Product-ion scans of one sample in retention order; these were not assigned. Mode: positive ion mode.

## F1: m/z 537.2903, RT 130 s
ms2 = [(236.1451, 5), (281.0631, 17), (282.1275, 6), (336.9025, 7), (405.2222, 6), (415.7740, 8), (439.2342, 4), (448.6921, 4), (458.1434, 5), (468.7647, 4), (490.8133, 13), (501.2868, 17), (503.9585, 22), (518.9083, 20), (519.8975, 100), (530.1315, 7)]

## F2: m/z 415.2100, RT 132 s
ms2 = [(118.9814, 100), (126.9885, 9), (133.0147, 7), (173.1082, 6), (277.0712, 4), (295.1252, 13), (326.8769, 27), (340.9776, 5), (397.1597, 9)]

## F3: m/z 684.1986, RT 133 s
ms2 = [(341.0529, 33), (355.0260, 14), (428.9656, 100), (666.7297, 6)]

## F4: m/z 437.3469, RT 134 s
ms2 = [(212.7810, 8), (261.2727, 5), (283.1335, 8), (288.0452, 11), (303.1625, 50), (309.0381, 7), (323.3150, 7), (367.4074, 9), (377.0000, 4), (378.0529, 8), (390.7712, 9), (402.2895, 34), (419.3738, 100), (420.2672, 19)]

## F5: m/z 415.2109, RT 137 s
ms2 = [(118.9787, 100), (127.0295, 5), (133.0459, 10), (151.0892, 5), (247.1117, 5), (277.0589, 8), (295.0145, 16), (326.9460, 23), (341.0377, 6), (344.8108, 4), (397.1822, 9)]

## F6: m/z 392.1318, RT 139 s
ms2 = [(148.9949, 19), (157.0909, 5), (243.1370, 9), (324.8182, 5), (328.0909, 5), (331.9610, 15), (334.0000, 5), (346.1818, 6), (350.2221, 11), (355.7273, 5), (374.0193, 100)]

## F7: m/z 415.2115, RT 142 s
ms2 = [(118.9710, 100), (126.9369, 5), (133.0436, 7), (277.1183, 5), (294.8798, 14), (326.9389, 24), (397.0734, 5)]

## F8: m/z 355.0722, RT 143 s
ms2 = [(266.9507, 100), (281.0766, 8), (284.8973, 11), (337.0538, 10), (339.1228, 5)]

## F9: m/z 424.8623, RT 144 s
ms2 = [(216.0404, 12), (239.2172, 13), (283.0455, 10), (362.9091, 5), (366.1818, 6), (367.1307, 11), (379.3316, 46), (406.0768, 23), (407.1702, 100)]

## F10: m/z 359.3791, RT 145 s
ms2 = [(88.8636, 27), (121.0359, 30), (132.9638, 23), (165.0314, 76), (173.0170, 27), (177.0945, 51), (208.9916, 66), (253.1269, 20), (256.1424, 9), (269.0481, 9), (271.1051, 31), (297.1756, 15), (298.1746, 16), (299.1436, 18), (300.9906, 17), (312.8313, 14), (341.0120, 100), (342.9129, 16)]

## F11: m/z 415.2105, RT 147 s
ms2 = [(119.0158, 100), (126.9998, 11), (133.0721, 6), (173.0348, 7), (277.0202, 4), (295.0860, 13), (326.9306, 37), (341.1404, 6), (397.1083, 7)]

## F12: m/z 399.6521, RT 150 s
ms2 = [(199.0578, 22), (296.3695, 15), (299.0852, 100), (341.0240, 4), (381.2564, 8)]

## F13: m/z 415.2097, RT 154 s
ms2 = [(118.9843, 100), (126.9768, 5), (132.9600, 9), (172.9900, 5), (295.0295, 11), (327.0369, 45), (341.1726, 7), (344.7738, 6), (397.1534, 12)]

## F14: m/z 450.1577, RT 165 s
ms2 = [(127.0522, 6), (236.0184, 100), (237.0249, 96), (284.2272, 7), (389.9998, 21), (403.9460, 20), (414.1335, 8), (421.7175, 14), (431.8023, 13), (432.4001, 39), (443.7785, 7)]

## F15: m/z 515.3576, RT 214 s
ms2 = [(133.0218, 9), (177.0339, 8), (191.1102, 5), (209.0780, 10), (233.0904, 4), (235.2121, 5), (277.1423, 20), (279.0469, 4), (303.2072, 7), (315.1186, 8), (321.0610, 27), (359.1081, 5), (403.0783, 100), (427.1986, 5), (471.1469, 6)]

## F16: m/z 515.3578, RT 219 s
ms2 = [(133.0593, 12), (165.1338, 8), (177.1087, 9), (191.1153, 6), (209.1149, 8), (211.0416, 6), (221.0746, 5), (233.2075, 4), (234.9239, 5), (265.2298, 7), (277.1846, 36), (279.2722, 5), (315.1963, 13), (321.0711, 31), (403.1073, 100), (471.4749, 4)]

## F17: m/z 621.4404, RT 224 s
ms2 = [(299.3198, 5), (536.8978, 6), (603.0885, 80), (604.1921, 100)]

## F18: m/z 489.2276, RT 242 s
ms2 = [(118.9521, 35), (137.0394, 6), (203.0809, 8), (207.1278, 17), (209.0695, 26), (228.9910, 32), (231.0511, 10), (233.0354, 11), (247.1297, 18), (263.0367, 10), (265.1071, 21), (292.9990, 63), (369.1300, 55), (383.0428, 100), (400.9215, 21), (443.3086, 8), (471.2539, 7), (472.2930, 7)]

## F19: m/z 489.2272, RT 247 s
ms2 = [(118.9624, 37), (157.0683, 8), (185.1752, 7), (197.0850, 6), (203.0390, 6), (207.1227, 16), (209.1117, 33), (229.0856, 32), (232.9963, 7), (247.0725, 21), (262.9589, 10), (265.0753, 22), (292.9946, 72), (369.1218, 61), (383.1030, 100), (400.9583, 14), (470.8755, 7), (471.4012, 6)]

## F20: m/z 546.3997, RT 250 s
ms2 = [(184.0739, 11), (528.3229, 23), (529.1918, 100)]

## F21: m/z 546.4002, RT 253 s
ms2 = [(184.0470, 21), (403.2257, 4), (528.2983, 50), (529.1530, 100)]

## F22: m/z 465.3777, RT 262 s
ms2 = [(133.0010, 37), (171.1159, 29), (172.0763, 22), (177.0798, 22), (221.1465, 9), (265.1730, 4), (271.2061, 9), (283.1547, 100), (315.1931, 11), (377.1893, 5), (447.3885, 21), (448.0164, 5)]

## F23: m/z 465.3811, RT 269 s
ms2 = [(132.9744, 34), (171.0666, 16), (172.1019, 11), (177.0700, 27), (195.1799, 4), (221.1064, 4), (265.1584, 7), (270.7160, 8), (271.2464, 12), (283.0932, 100), (315.1177, 11), (377.3036, 5), (418.8290, 5), (421.1184, 8), (430.4687, 4), (447.2509, 10), (447.8101, 5), (448.4201, 8)]

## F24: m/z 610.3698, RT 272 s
ms2 = [(184.0473, 70), (221.0300, 4), (267.1123, 5), (281.0537, 9), (354.9421, 100), (425.4428, 13), (592.3259, 8)]

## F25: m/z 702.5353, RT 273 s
ms2 = [(265.0599, 5), (315.0921, 4), (485.5058, 4), (503.1980, 24), (684.4249, 11), (685.2437, 100)]

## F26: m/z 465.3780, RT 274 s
ms2 = [(133.0558, 31), (171.1112, 10), (177.0815, 27), (195.1754, 5), (221.1914, 6), (271.0733, 22), (283.1061, 100), (315.1779, 19), (418.9948, 6), (421.2916, 10), (447.1010, 12)]

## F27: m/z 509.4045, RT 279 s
ms2 = [(133.0375, 35), (177.2232, 9), (221.1173, 25), (227.2512, 12), (239.1462, 7), (270.9775, 16), (315.1633, 25), (327.1507, 100), (367.2375, 11), (368.3435, 28), (421.2798, 10), (441.1914, 8), (451.0705, 11), (464.6925, 7), (465.3298, 15), (481.4383, 5), (491.2420, 36)]

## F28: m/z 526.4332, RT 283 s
ms2 = [(327.1526, 10), (341.2595, 9), (465.3795, 17), (508.1272, 54), (509.1838, 100)]

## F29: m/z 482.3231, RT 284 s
ms2 = [(341.3901, 27), (421.2024, 5), (422.7239, 8), (464.1011, 60), (465.2292, 100)]

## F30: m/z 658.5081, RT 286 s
ms2 = [(315.1593, 5), (459.2381, 13), (597.3517, 4), (641.0530, 100), (641.5535, 47)]

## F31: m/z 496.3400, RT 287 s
ms2 = [(183.9566, 37), (436.8435, 5), (451.2482, 4), (460.8545, 5), (478.2771, 100), (479.3246, 18)]

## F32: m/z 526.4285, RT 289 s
ms2 = [(341.3369, 10), (508.1362, 50), (509.2975, 100)]

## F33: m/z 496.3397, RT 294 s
ms2 = [(184.1061, 33), (255.0920, 4), (283.1695, 4), (391.9396, 5), (451.1390, 4), (460.8826, 9), (478.2624, 100), (479.3116, 38)]

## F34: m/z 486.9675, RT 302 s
ms2 = [(282.2336, 14), (315.0562, 41), (321.7719, 12), (325.0513, 12), (348.9092, 17), (359.0265, 16), (367.3116, 10), (391.1393, 9), (418.1512, 14), (418.7287, 19), (427.1954, 14), (428.3522, 16), (441.1142, 68), (450.5065, 10), (451.2181, 30), (468.3235, 11), (469.2153, 100), (471.7372, 29)]

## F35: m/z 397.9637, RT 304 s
ms2 = [(119.1420, 11), (125.0505, 20), (203.1302, 21), (205.2252, 13), (239.0840, 25), (309.1895, 31), (312.8651, 11), (328.0466, 20), (329.7370, 31), (337.2814, 36), (339.2554, 56), (341.2195, 17), (351.6930, 13), (353.2641, 49), (355.1370, 16), (357.2230, 12), (379.3230, 65), (380.0060, 100)]

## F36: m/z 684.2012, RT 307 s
ms2 = [(266.9199, 7), (340.9966, 45), (355.0095, 31), (428.9226, 100), (626.1476, 5), (637.9806, 11), (639.2542, 4), (666.3566, 5)]

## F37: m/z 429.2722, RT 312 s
ms2 = [(114.9727, 6), (131.9961, 5), (156.0162, 5), (172.9279, 55), (340.9733, 100), (358.6909, 11), (371.2837, 15)]

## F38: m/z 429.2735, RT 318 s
ms2 = [(131.9067, 8), (155.9477, 12), (172.9510, 69), (340.9435, 100), (371.1446, 21), (410.9944, 5)]

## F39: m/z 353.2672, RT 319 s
ms2 = [(133.0520, 8), (202.9567, 22), (216.9412, 20), (226.9565, 15), (267.8182, 5), (270.9063, 15), (279.2655, 19), (285.0355, 30), (292.8197, 30), (295.1077, 17), (309.3578, 16), (311.2296, 11), (312.0797, 53), (321.2727, 5), (335.0170, 100), (336.1623, 28)]

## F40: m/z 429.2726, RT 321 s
ms2 = [(114.8569, 9), (131.8865, 10), (155.9791, 7), (172.9173, 89), (340.9555, 100), (371.2778, 19)]

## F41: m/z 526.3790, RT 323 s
ms2 = [(184.0273, 11), (185.0517, 5), (186.0140, 8), (464.8930, 6), (465.8918, 6), (508.3469, 100), (509.2870, 61)]

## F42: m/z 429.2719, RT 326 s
ms2 = [(114.9678, 11), (131.9949, 11), (156.0051, 9), (172.9145, 95), (340.9455, 100), (371.1559, 22), (411.0099, 5)]

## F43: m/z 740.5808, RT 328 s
ms2 = [(226.9633, 15), (309.2927, 82), (349.9091, 6), (377.4546, 7), (397.3636, 5), (527.2728, 5), (591.2203, 11), (662.4133, 14), (671.6910, 13), (682.4546, 6), (694.2198, 15), (704.0000, 5), (723.3557, 100)]

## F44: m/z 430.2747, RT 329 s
ms2 = [(114.8867, 9), (132.0650, 6), (155.9681, 6), (172.9354, 62), (174.0403, 33), (311.2464, 84), (324.4001, 25), (341.0274, 35), (341.9460, 100), (359.7334, 8), (372.1523, 25)]

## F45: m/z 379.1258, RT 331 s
ms2 = [(132.9530, 7), (209.0394, 6), (213.2327, 7), (253.0433, 9), (262.9992, 10), (290.6785, 7), (297.0000, 4), (310.8899, 55), (313.3516, 16), (319.3108, 8), (320.8187, 12), (326.3128, 7), (333.0581, 27), (360.2258, 11), (361.0996, 100), (362.3068, 25)]

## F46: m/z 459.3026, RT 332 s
ms2 = [(116.9619, 15), (133.9426, 19), (158.0801, 23), (175.0161, 89), (242.1421, 7), (295.2843, 16), (339.4148, 55), (342.3134, 8), (343.1268, 36), (374.4584, 12), (390.9602, 34), (401.2473, 100), (402.2309, 7), (403.3436, 24), (412.9234, 29), (441.0963, 46), (441.6934, 23), (450.8653, 7)]

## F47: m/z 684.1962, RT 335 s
ms2 = [(341.1325, 31), (355.0000, 23), (428.9747, 100), (502.8150, 5), (648.4624, 4), (665.6461, 7)]

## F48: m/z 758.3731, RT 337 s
ms2 = [(265.0537, 5), (281.1068, 100), (283.2697, 18), (341.0437, 10), (429.0616, 23), (459.1758, 5), (502.9789, 33), (690.4755, 10), (699.4489, 5), (741.4313, 29)]

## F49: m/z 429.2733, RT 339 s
ms2 = [(114.8605, 10), (131.9942, 12), (155.9126, 12), (172.9233, 100), (340.9517, 77), (371.1870, 28)]

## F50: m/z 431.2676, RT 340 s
ms2 = [(116.8857, 10), (133.9700, 6), (157.9879, 15), (173.0462, 6), (174.9427, 100), (311.2616, 26), (312.3657, 7), (324.4030, 7), (341.0359, 4), (342.0353, 7), (342.9451, 59), (373.1537, 32), (413.1151, 4)]

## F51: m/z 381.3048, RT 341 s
ms2 = [(161.1839, 18), (210.9571, 8), (268.9952, 15), (292.8661, 11), (295.9554, 18), (297.0862, 14), (310.9005, 11), (312.8209, 18), (321.2517, 73), (321.8644, 7), (322.8638, 9), (325.0496, 11), (334.9581, 9), (339.3763, 20), (363.2565, 100)]

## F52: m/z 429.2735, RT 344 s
ms2 = [(114.8491, 13), (132.0052, 13), (155.9955, 12), (172.9600, 100), (340.9648, 74), (358.6699, 6), (371.1849, 30)]

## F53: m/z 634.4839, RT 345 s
ms2 = [(184.1413, 13), (221.1818, 5), (249.0334, 14), (283.2727, 5), (297.2211, 11), (410.8182, 5), (491.6840, 12), (519.9488, 11), (523.2728, 7), (537.1423, 11), (548.5455, 5), (566.0123, 33), (576.5466, 34), (588.2125, 35), (605.4995, 14), (612.5012, 13), (616.5103, 68), (617.1758, 100)]

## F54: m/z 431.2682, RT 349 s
ms2 = [(116.9073, 13), (133.9714, 10), (157.9715, 13), (173.0229, 5), (173.9870, 4), (174.9598, 100), (311.3770, 14), (324.3347, 5), (341.0427, 5), (342.9476, 42), (360.6660, 4), (373.1437, 26)]

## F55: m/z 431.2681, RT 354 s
ms2 = [(116.9729, 12), (133.9979, 5), (158.0015, 9), (174.9129, 100), (311.3259, 10), (341.0623, 11), (342.0467, 10), (342.9438, 52), (373.1027, 23), (413.2505, 5)]

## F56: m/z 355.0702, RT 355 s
ms2 = [(266.9334, 100), (284.9651, 11), (295.2572, 12), (337.1352, 6)]

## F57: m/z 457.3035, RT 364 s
ms2 = [(114.8531, 20), (131.9046, 19), (156.0294, 14), (172.9417, 97), (257.2076, 4), (341.2307, 18), (399.1367, 100), (401.1418, 44), (439.1449, 17)]

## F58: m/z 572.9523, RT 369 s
ms2 = [(299.2248, 14), (383.2727, 5), (457.4005, 7), (484.4036, 8), (504.9542, 7), (514.3106, 7), (526.9159, 50), (527.6440, 8), (554.5626, 21), (555.3864, 100)]

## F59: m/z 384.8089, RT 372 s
ms2 = [(214.8342, 14), (227.0524, 13), (255.0931, 47), (263.3178, 5), (302.8619, 8), (316.9898, 14), (324.2173, 6), (325.2511, 15), (338.7827, 18), (340.1345, 5), (340.8208, 14), (366.2165, 55), (367.2059, 100)]

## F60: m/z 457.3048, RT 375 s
ms2 = [(131.8964, 12), (156.0455, 13), (172.9547, 100), (399.1953, 41), (401.2349, 36), (438.9861, 7)]

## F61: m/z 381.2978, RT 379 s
ms2 = [(193.1818, 5), (245.1307, 12), (263.0485, 7), (283.1386, 7), (307.2313, 8), (313.1010, 19), (321.2513, 84), (323.0000, 4), (324.1833, 17), (335.0013, 15), (339.4101, 7), (363.2080, 100), (364.1312, 8)]

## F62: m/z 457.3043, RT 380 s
ms2 = [(114.8664, 12), (132.0103, 10), (155.8881, 15), (172.9415, 100), (399.1996, 36), (401.2986, 9), (438.8765, 5), (439.3980, 4)]

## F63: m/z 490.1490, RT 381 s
ms2 = [(133.0367, 9), (184.1393, 7), (188.9637, 9), (322.0397, 11), (360.0487, 8), (388.9413, 37), (401.1365, 17), (402.0621, 100), (404.9062, 21), (421.8447, 37), (433.3759, 18), (434.3677, 17), (444.0539, 11), (445.9497, 11), (449.1383, 7), (471.7967, 24), (472.3301, 23), (481.4997, 7)]

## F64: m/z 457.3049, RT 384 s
ms2 = [(114.9875, 15), (132.0023, 12), (156.0100, 13), (172.9439, 100), (399.1731, 37), (439.2994, 8)]

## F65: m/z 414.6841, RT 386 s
ms2 = [(301.0824, 5), (302.1805, 26), (326.8987, 100), (369.2591, 4), (377.9960, 4), (397.4049, 9)]

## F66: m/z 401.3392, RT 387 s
ms2 = [(159.0127, 5), (163.1367, 4), (173.1077, 13), (189.0789, 4), (201.1499, 6), (215.0897, 7), (229.2236, 7), (247.2846, 4), (257.1835, 9), (326.7818, 8), (332.9072, 11), (341.1103, 7), (343.0031, 4), (365.2646, 58), (383.2666, 100), (384.0664, 4)]

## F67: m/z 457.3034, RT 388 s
ms2 = [(114.9556, 15), (131.9253, 17), (155.9429, 12), (172.9405, 100), (399.2007, 38), (439.1266, 8)]

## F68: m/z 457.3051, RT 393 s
ms2 = [(114.9490, 16), (131.8730, 15), (155.8953, 15), (172.9532, 100), (399.2135, 32), (439.2662, 6)]

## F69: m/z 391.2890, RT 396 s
ms2 = [(113.0586, 16), (148.9353, 100), (167.0922, 8), (195.1780, 10), (265.0811, 4), (279.0528, 36), (305.8231, 6), (320.1823, 4), (322.7533, 20), (331.1789, 5), (372.9173, 14), (385.2311, 4)]

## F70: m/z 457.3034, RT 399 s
ms2 = [(114.9526, 13), (131.9139, 11), (155.9113, 12), (172.9295, 100), (399.2010, 32)]

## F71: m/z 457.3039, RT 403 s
ms2 = [(114.8812, 11), (131.9910, 12), (155.8779, 12), (172.9063, 100), (399.2201, 37)]

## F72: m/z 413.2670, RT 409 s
ms2 = [(170.9642, 6), (189.0865, 12), (301.1548, 100), (394.9268, 12), (395.6850, 4)]

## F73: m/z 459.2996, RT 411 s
ms2 = [(116.9051, 17), (133.9559, 10), (157.8639, 18), (173.0133, 6), (174.0843, 4), (174.9143, 100), (401.2195, 34), (441.2460, 6)]

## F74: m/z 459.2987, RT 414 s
ms2 = [(116.8790, 19), (133.9235, 7), (157.9691, 9), (172.9345, 7), (174.0150, 8), (174.9488, 100), (329.2971, 6), (391.0174, 4), (401.2599, 35)]

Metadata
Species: Mus musculus
Acquired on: LTQ-FT Thermo Scientific
Treatment: fed normal chow diet
Genotype: wild type
Material: hepatocyte lipid droplets
Method: TG positive mode LC-MS, LTQ ion trap
Title: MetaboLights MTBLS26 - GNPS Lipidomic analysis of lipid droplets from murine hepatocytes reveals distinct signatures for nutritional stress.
